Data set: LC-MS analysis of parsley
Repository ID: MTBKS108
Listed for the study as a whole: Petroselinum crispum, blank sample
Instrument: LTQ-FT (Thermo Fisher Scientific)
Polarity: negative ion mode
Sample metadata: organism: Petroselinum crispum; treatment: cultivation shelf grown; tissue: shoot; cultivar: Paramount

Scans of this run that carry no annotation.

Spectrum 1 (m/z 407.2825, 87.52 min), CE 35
#m/z	intensity (%)
343.3652	5
361.1864	1
389.3402	100

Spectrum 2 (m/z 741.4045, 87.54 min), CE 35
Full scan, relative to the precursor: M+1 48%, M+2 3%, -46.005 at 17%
#m/z	intensity (%)
268.3072	14
277.1233	2
279.0895	14
280.3303	4
293.2510	5
327.2739	5
342.1416	3
399.9553	5
412.1036	12
414.1949	4
446.4605	4
447.3445	4
458.8542	6
461.0725	5
462.4701	23
610.1602	5
618.6041	3
624.3694	8
667.9095	5
671.5330	9
678.5491	8
687.0206	7
688.8215	2
696.1761	100
698.3176	9
706.7844	23
710.3697	16
724.4776	56

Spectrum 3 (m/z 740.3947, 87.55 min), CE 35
#m/z	intensity (%)
241.0974	3
249.1842	7
278.2931	1
280.3022	7
345.4142	2
381.2322	1
437.4333	2
444.6773	1
497.5356	4
548.1111	1
566.1262	4
639.5091	7
648.4365	2
651.9582	4
654.5615	7
656.1486	4
676.2906	2
693.9832	46
694.6212	100
696.1879	5
704.2718	5
718.3428	9
722.4473	3
735.1110	3

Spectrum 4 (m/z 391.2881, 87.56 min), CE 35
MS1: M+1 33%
#m/z	intensity (%)
275.8107	2
276.7764	1
311.1576	1
319.2918	1
327.3734	5
337.2097	4
345.1817	100
347.1678	3
373.2775	26
374.1649	3

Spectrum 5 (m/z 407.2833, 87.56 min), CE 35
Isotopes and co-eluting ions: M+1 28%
#m/z	intensity (%)
329.3199	2
343.3220	6
361.2867	2
389.4262	100

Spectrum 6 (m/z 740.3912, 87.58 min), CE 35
#m/z	intensity (%)
249.1261	11
254.2621	3
280.1751	1
295.2693	3
392.3031	1
452.3851	2
458.4719	1
460.3480	1
462.1846	5
509.4992	4
517.9505	2
542.5277	2
553.7034	2
570.5140	2
598.2492	10
608.8038	9
609.8688	1
619.9363	3
655.9316	1
667.1228	3
676.2816	4
693.1303	4
693.8474	20
694.5101	100
722.3812	11

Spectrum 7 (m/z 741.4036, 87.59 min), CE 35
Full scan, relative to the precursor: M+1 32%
#m/z	intensity (%)
268.0548	5
293.2062	36
294.3658	26
322.0467	23
340.1500	17
412.0866	27
432.4105	10
461.1207	16
462.5361	4
480.4654	15
505.1677	7
506.3997	7
513.9633	13
531.1010	35
558.5664	7
562.6317	19
595.1392	12
630.0558	9
652.1628	16
676.4778	19
679.7886	8
683.5799	10
686.5225	20
694.8364	17
696.2443	86
698.7394	36
699.3469	7
710.8138	30
724.1540	100
724.7891	18
725.8082	12

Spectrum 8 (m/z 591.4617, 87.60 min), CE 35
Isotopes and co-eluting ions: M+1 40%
#m/z	intensity (%)
179.1606	12
216.8405	13
248.9799	6
291.1353	17
295.3269	15
307.2153	15
309.3546	7
317.7710	5
329.3463	3
335.2720	10
409.4697	4
467.3788	20
493.2125	2
496.0970	8
509.3313	8
519.8691	11
523.3959	7
535.4128	16
537.2465	11
545.1646	100
546.0311	9
547.6068	17
554.4617	5
558.0803	7
563.9399	7
573.4974	66
574.5696	7

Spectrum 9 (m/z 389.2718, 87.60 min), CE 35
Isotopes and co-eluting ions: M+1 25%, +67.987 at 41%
#m/z	intensity (%)
341.1674	1
343.1489	5
369.3472	1
371.3897	100
372.4485	10
373.3435	12

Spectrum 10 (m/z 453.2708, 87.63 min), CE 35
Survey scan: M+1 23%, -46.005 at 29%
#m/z	intensity (%)
255.2252	2
407.3262	100
435.2775	4

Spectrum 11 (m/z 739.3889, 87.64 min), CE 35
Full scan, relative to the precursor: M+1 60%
#m/z	intensity (%)
226.0574	1
249.0490	1
272.2087	1
376.3344	4
404.1755	7
417.1260	9
444.4861	8
459.4376	5
461.2278	9
462.3857	23
466.4617	2
537.2973	2
597.3279	2
693.9313	31
694.5612	100
702.7714	6
704.4933	2
717.3693	3
722.5654	3

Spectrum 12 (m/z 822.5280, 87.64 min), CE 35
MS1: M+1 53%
#m/z	intensity (%)
269.1215	1
286.1868	2
291.1241	3
323.3862	2
405.3831	6
423.0071	1
435.4130	2
512.2949	1
537.4612	2
539.5376	2
545.1977	4
549.2565	6
563.4345	3
567.3559	13
569.3875	1
585.3840	72
586.0120	4
605.5552	1
642.6072	2
643.3527	4
705.4167	1
736.3979	4
761.3108	1
762.4682	91
763.5477	100
777.0059	2
785.3229	1
786.5367	2
787.4884	4
802.5709	2
805.4205	12
806.0634	5

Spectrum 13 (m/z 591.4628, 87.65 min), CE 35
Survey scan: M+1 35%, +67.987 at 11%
#m/z	intensity (%)
170.9444	7
181.1340	25
251.2138	34
293.2465	25
313.0991	28
319.2605	27
351.4119	21
375.3380	16
391.1364	17
405.3245	19
409.4043	11
414.8066	7
423.3463	66
457.1345	10
470.1357	19
475.5591	7
481.4995	22
483.3793	37
494.0093	62
506.5824	25
529.6699	100
537.5637	6
545.4942	48
547.4186	76
572.7341	46
573.3968	36

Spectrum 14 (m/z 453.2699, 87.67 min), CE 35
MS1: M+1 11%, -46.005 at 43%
#m/z	intensity (%)
407.3604	100
435.0860	6

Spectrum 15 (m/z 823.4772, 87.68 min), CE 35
#m/z	intensity (%)
263.1739	1
277.3156	2
391.3257	2
397.2217	6
415.3006	2
476.0789	1
479.0424	2
493.6016	1
499.3500	2
527.3596	1
545.2830	1
549.4466	2
567.3840	44
569.6592	1
584.2341	1
585.3383	82
585.9598	2
643.6846	6
661.4253	3
672.3587	1
762.4372	100
763.4951	56
777.6574	5
780.7200	1
786.7484	3
787.7053	4
804.3855	1
805.5969	12

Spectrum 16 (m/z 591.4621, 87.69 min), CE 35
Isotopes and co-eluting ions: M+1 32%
#m/z	intensity (%)
199.1413	13
234.9234	9
255.0177	10
257.1995	32
269.2479	7
293.0280	44
295.1841	15
309.3200	4
312.9965	6
314.3298	14
355.1868	10
357.3438	12
403.4299	25
409.2761	6
419.2980	35
429.4158	51
439.2948	10
449.1830	27
451.6685	9
458.4319	19
469.2958	35
472.4891	19
475.1035	8
479.2624	9
488.2321	5
495.2756	24
507.0956	33
511.3718	32
528.2202	9
531.1447	18
537.2714	46
547.6600	31
564.7853	4
569.8876	29
573.4102	100

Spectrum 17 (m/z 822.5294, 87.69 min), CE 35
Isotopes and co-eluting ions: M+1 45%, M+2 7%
#m/z	intensity (%)
277.1873	2
397.2159	2
405.2519	1
415.3125	3
423.2383	7
567.3679	29
585.4410	100
604.4640	1
643.4246	2
691.4367	2
731.5593	1
751.0198	2
762.4935	51
763.5364	56
777.3735	4
779.7562	2
785.5876	1
805.4693	11

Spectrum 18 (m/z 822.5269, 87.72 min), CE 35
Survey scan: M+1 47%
#m/z	intensity (%)
309.2523	2
550.0236	2
567.5548	2
585.4299	3
596.2515	1
628.4758	1
659.8013	2
736.5974	2
748.2545	2
762.4219	100
763.0594	1

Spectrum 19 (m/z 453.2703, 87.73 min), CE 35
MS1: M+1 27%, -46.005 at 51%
#m/z	intensity (%)
407.3694	100
409.4352	1
434.9186	3

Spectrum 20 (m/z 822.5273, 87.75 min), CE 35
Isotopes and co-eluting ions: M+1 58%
#m/z	intensity (%)
255.3053	1
567.1847	4
585.3311	7
762.5257	100
776.1794	2
787.9428	1
804.5400	3

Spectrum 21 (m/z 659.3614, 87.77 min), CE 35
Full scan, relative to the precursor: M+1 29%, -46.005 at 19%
#m/z	intensity (%)
192.8741	2
277.3053	21
290.3607	4
299.3722	5
301.9683	4
313.2793	4
316.2258	5
353.3634	4
377.2910	1
409.3727	5
422.9578	3
435.0429	5
441.6776	12
463.5619	4
478.1853	3
506.9803	1
516.3635	1
539.0468	3
574.9774	2
577.5603	6
579.6491	4
591.2968	5
597.7806	2
613.1254	100
613.8644	1
615.5860	4
623.6414	16
627.2006	4
640.8839	12
641.4918	37

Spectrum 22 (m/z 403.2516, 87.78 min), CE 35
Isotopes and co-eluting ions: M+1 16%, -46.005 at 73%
#m/z	intensity (%)
134.9182	3
148.9836	7
151.0592	23
153.0362	35
163.1544	11
171.0777	5
184.9706	5
194.8352	6
207.1826	6
220.1499	3
228.1636	2
229.2438	7
233.1559	6
240.1102	3
241.2264	4
247.2969	3
251.2291	6
268.7383	3
282.8455	1
302.8230	6
314.8496	2
317.3959	3
329.1580	2
335.1621	4
339.2194	68
343.3702	3
345.2684	9
357.0233	72
358.1134	10
359.1295	23
360.0287	10
361.3790	1
369.2592	11
385.2458	100
387.4632	50
388.2342	6

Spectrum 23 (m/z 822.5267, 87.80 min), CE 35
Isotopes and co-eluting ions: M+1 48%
#m/z	intensity (%)
255.0379	2
277.3084	3
397.1734	1
549.3751	1
567.3726	3
579.3763	1
585.3333	8
661.6934	2
671.0377	1
684.4682	1
697.6926	1
701.4146	1
721.1201	2
754.8437	1
762.4316	100
803.1823	2
804.4288	3
805.6863	2

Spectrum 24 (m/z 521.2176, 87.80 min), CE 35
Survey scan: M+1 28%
#m/z	intensity (%)
149.0022	7
164.1607	7
175.9801	15
191.1673	55
209.0616	20
212.1847	6
213.0104	9
227.1506	5
235.0618	100
255.0670	4
270.2437	27
284.1909	47
285.1902	77
295.0925	4
311.2884	10
315.1854	4
325.3714	6
325.9861	8
375.2350	4
407.0843	4
415.5046	4
433.4254	4
434.3853	6
449.4375	5
451.0716	4
461.5136	5
465.4710	7
467.4839	29
477.4180	18
485.4354	5
498.5291	5
502.7286	26
503.5189	18
504.7563	12
505.4901	6
506.1783	6

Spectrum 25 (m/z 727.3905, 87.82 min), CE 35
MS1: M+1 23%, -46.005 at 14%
#m/z	intensity (%)
249.1792	7
271.9709	3
274.0556	6
310.9550	4
321.9661	6
415.2752	2
416.1953	14
426.5207	7
431.1873	9
447.4681	3
449.8223	4
459.2730	21
461.4212	20
465.4261	2
473.4550	4
479.8467	7
491.2686	5
523.9390	3
525.6536	12
533.4904	3
551.4240	10
554.6441	12
564.7338	9
651.8444	21
655.2242	6
663.3298	23
666.4362	9
667.6592	9
674.7070	5
680.4972	57
681.5252	100
683.1380	21
689.0685	9
691.0867	3
708.4009	9
709.3775	14

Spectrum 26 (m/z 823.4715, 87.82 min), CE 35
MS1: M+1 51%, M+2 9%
#m/z	intensity (%)
261.2381	2
328.1860	1
349.0325	2
365.6513	5
387.2880	4
397.3084	3
398.3339	2
405.2119	8
406.4272	3
415.2694	13
416.2250	6
475.3607	1
492.3351	2
500.6656	2
547.3359	1
549.4276	3
564.2255	2
567.1941	51
568.3820	26
581.5355	2
585.3660	100
586.3495	40
643.5180	6
644.6053	2
656.6979	1
662.3755	3
704.6100	2
722.3454	3
762.4399	5
763.4548	42
764.5350	25
778.0520	4
779.6590	3
805.4577	15
806.5722	4
809.3834	1

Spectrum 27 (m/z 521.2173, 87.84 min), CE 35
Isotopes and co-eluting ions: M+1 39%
#m/z	intensity (%)
148.9939	4
162.0939	4
164.1370	9
164.8793	5
176.1361	14
191.1690	36
208.9240	16
212.2703	17
213.1471	10
227.1708	28
235.1145	100
269.0327	9
270.2074	28
284.1737	27
285.1952	96
326.2639	8
329.2104	7
370.0552	15
407.0534	4
434.3445	16
451.4196	5
459.5450	3
461.2490	4
462.4135	7
476.3295	11
477.4373	29
478.1406	4
484.2230	4
489.5014	9
493.5640	4
498.4285	7
501.8808	5
502.7626	26
503.5025	13
504.4611	9
505.8198	5

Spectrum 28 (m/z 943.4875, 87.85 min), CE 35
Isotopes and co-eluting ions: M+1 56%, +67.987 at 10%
#m/z	intensity (%)
509.6588	39
612.5703	10
614.4465	28
641.5495	31
643.3643	12
644.7364	30
645.4421	31
674.9114	26
771.6265	100
790.7867	30
807.6041	16
816.0610	66
897.7513	17
898.6976	22
911.5016	6

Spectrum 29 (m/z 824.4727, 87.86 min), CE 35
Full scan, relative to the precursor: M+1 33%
#m/z	intensity (%)
253.0680	3
262.9305	1
277.1964	2
391.2527	2
397.2690	6
398.1970	1
405.3665	5
406.0906	1
415.2737	5
416.1740	2
418.3203	2
423.4048	1
546.1790	2
549.5485	1
567.3447	39
568.3331	9
585.3651	100
586.3322	25
643.4238	6
644.4498	2
661.5896	1
662.4684	1
687.5657	1
712.7000	1
736.1571	2
761.6096	1
763.4413	24
764.4693	12
780.3751	2
786.2269	2
787.6983	2
792.4233	1
802.6288	2
805.5359	13
806.5822	5

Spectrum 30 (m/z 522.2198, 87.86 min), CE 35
#m/z	intensity (%)
152.0667	21
163.9705	33
165.1872	15
176.2029	32
190.9832	27
209.0490	14
228.1635	6
235.0271	100
236.1930	61
239.2902	7
255.0688	7
269.0189	17
282.3329	6
285.2763	69
286.3206	81
296.1393	8
312.1165	7
329.2617	6
345.2173	8
370.1545	14
399.0470	19
411.0575	5
434.2974	8
449.3453	8
466.4376	7
468.2712	11
476.2037	8
478.0788	20
479.1312	19
484.2296	15
485.4738	6
489.4990	12
503.5100	35
505.4774	14
506.5992	13
507.5933	12

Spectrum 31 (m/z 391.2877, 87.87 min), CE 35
#m/z	intensity (%)
166.0100	1
218.8253	2
235.1558	2
276.1597	5
299.2813	3
327.2707	6
337.0732	2
345.2234	100
363.2392	1
371.7125	1
373.3337	22

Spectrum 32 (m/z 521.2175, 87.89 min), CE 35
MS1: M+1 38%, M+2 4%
#m/z	intensity (%)
148.9874	3
162.0258	4
163.9986	6
175.0099	7
175.9601	27
176.9881	4
191.0660	49
192.8353	4
209.0928	13
212.0954	3
227.1252	3
235.1339	81
241.1108	3
255.1857	2
266.8860	3
269.0882	10
270.2048	28
283.1949	3
284.2016	29
285.3022	100
311.3262	20
313.3419	5
326.1285	6
327.2961	5
370.2234	6
403.0493	4
433.4207	3
434.3062	5
465.4227	3
467.4929	12
477.3657	6
502.3856	14
503.3134	24
504.5436	10
505.5709	4
506.3274	8

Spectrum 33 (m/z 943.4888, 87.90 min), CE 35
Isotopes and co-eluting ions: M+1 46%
#m/z	intensity (%)
585.6273	31
619.1613	21
719.1654	27
785.3904	100
809.3619	22
837.6710	24
854.6534	10
860.6719	23
861.8915	17
867.4655	91
875.1866	100
879.3200	21
881.7562	17
884.9330	75
897.8359	51
925.8030	27

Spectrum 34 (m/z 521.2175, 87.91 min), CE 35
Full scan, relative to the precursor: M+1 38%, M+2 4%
#m/z	intensity (%)
164.1170	18
165.0828	10
175.9420	12
177.2108	9
191.1559	28
192.1809	19
196.1960	9
208.8943	19
209.9384	19
227.2384	13
228.0423	17
233.2397	14
235.1181	99
236.1422	100
256.1998	12
269.0741	18
284.0402	69
285.1541	79
286.2045	100
298.9625	10
328.2096	12
411.2007	10
431.3943	10
435.0585	14
459.5242	11
468.4509	16
471.0566	14
476.4074	8
477.5550	31
478.3373	36
486.1586	23
503.1294	21
503.7891	30
504.6729	22
505.5253	33
507.2060	15

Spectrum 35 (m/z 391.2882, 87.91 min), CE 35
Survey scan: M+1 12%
#m/z	intensity (%)
276.2777	11
299.3460	2
327.3611	6
337.2924	4
345.2638	100
373.4127	21
374.9223	4

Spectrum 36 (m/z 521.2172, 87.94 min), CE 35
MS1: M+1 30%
#m/z	intensity (%)
147.0721	11
163.9485	11
176.0571	11
191.0699	34
192.0255	26
202.1819	4
208.1784	5
209.0647	18
210.0477	5
235.0128	100
236.0372	66
237.2187	8
268.7287	32
270.1945	43
283.9773	17
285.1482	78
286.1281	67
296.3021	5
310.3529	9
311.1960	14
312.3155	9
326.9974	9
342.4097	10
371.2807	8
380.3969	9
395.1398	5
411.8857	10
423.0229	6
434.3880	13
450.3828	4
468.3831	13
475.9517	6
478.2643	48
503.5767	45
505.1086	24
506.3814	12

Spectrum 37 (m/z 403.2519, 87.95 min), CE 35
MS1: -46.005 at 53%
#m/z	intensity (%)
128.8751	6
149.0133	2
152.8979	33
154.9599	3
179.0805	5
275.2302	3
277.1850	3
278.1606	8
287.1685	3
309.3308	5
317.0872	3
319.1764	1
323.2645	3
339.3857	68
340.1848	2
341.3493	11
357.2055	43
357.8742	5
359.4289	18
361.2928	6
369.4090	12
371.2260	3
375.3345	1
384.7348	39
387.3823	100

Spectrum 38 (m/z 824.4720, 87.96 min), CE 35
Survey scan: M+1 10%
#m/z	intensity (%)
261.3071	2
349.3167	2
397.2175	9
405.2901	5
406.0363	2
415.3260	8
423.3461	2
424.4245	2
452.0815	2
489.2813	5
499.3871	4
510.2759	4
545.4460	2
567.4686	36
568.4435	4
570.3810	2
585.3915	100
586.3583	37
606.4538	3
643.8886	5
644.5570	2
662.7545	3
676.4291	4
739.8380	2
743.4638	3
756.2357	3
762.4141	4
763.5001	80
764.4926	26
770.0678	3
779.7072	2
784.5496	3
786.3812	4
805.2468	5
806.4541	4
807.2377	2

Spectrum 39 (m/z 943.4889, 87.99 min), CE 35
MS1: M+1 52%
#m/z	intensity (%)
478.4458	43
493.4065	93
771.8962	100
786.7840	20
860.2590	28
885.7914	70
891.3063	51
900.9077	55
914.3409	60
915.9678	59
925.2306	70
926.2746	28

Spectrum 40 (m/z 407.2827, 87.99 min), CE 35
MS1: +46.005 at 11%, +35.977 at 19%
#m/z	intensity (%)
329.3259	2
343.2016	8
361.2031	1
389.3610	100
